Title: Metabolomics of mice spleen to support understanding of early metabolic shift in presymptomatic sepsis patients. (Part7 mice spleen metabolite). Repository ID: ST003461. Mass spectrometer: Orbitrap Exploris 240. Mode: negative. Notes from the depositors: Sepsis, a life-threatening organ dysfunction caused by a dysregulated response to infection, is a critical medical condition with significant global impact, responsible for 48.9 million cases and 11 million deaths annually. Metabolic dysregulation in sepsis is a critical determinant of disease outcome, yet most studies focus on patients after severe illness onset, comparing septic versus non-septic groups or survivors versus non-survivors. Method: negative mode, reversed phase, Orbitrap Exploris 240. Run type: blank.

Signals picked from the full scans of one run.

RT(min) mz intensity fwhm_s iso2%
11.18 397.138 3.4e4 3 -
11.18 617.767 3.2e4 10 -
11.18 86.947 2.6e4 3 -
11.19 199.887 4.3e4 97 -
11.19 146.884 3.8e4 30 -
11.19 539.825 3.7e4 18 -
11.19 450.842 3.1e4 13 -
11.19 766.694 2.8e4 8 -
11.20 182.902 5.0e4 32 -
11.20 228.897 3.7e4 19 -
11.20 319.890 3.7e4 21 -
11.20 455.787 3.4e4 5 -
11.20 193.997 3.4e4 3 -
11.20 186.853 3.1e4 6 -
11.21 357.922 3.8e4 11 -
11.21 678.796 3.1e4 5 -
11.21 123.911 3.0e4 11 -
11.21 138.899 2.6e4 4 -
11.21 181.977 2.5e4 7 -
11.21 214.880 2.4e4 6 -
11.22 403.850 3.6e4 14 -
11.22 644.850 3.0e4 5 -
11.22 330.827 2.6e4 11 -
11.23 172.894 4.8e4 67 -
11.23 133.904 4.4e4 72 -
11.23 624.708 4.0e4 14 -
11.23 136.906 3.1e4 18 -
11.23 344.864 3.1e4 22 -
11.23 535.807 2.9e4 10 -
11.23 202.929 2.9e4 7 -
11.23 522.776 2.7e4 4 -
11.23 778.713 2.5e4 6 -
11.24 294.880 4.1e4 53 -
11.24 221.842 3.3e4 5 -
11.24 141.868 2.9e4 3 -
11.24 538.825 2.7e4 5 -
11.25 744.784 3.6e4 5 -
11.25 498.851 2.3e4 7 -
11.26 209.928 2.9e4 23 -
11.26 256.921 2.6e4 5 -
